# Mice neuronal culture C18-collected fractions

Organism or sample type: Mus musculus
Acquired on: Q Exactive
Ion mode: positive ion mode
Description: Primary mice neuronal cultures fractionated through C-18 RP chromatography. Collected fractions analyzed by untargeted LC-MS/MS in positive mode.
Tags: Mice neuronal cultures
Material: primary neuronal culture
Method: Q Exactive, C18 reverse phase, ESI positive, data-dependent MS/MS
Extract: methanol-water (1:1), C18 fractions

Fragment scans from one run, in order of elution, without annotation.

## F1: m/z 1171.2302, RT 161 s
{"ms2": [[253.131, 34], [263.013, 13], [285.084, 4], [331.109, 5], [438.076, 11], [519.134, 15], [553.123, 11], [597.112, 100], [598.115, 12]]}

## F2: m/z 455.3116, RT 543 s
{"ms2": [[123.041, 7], [146.846, 5], [209.078, 9], [209.907, 5], [265.140, 6], [313.885, 9], [313.900, 12], [313.917, 14], [313.936, 16], [313.956, 13], [313.979, 10], [314.000, 5], [455.312, 100]]}
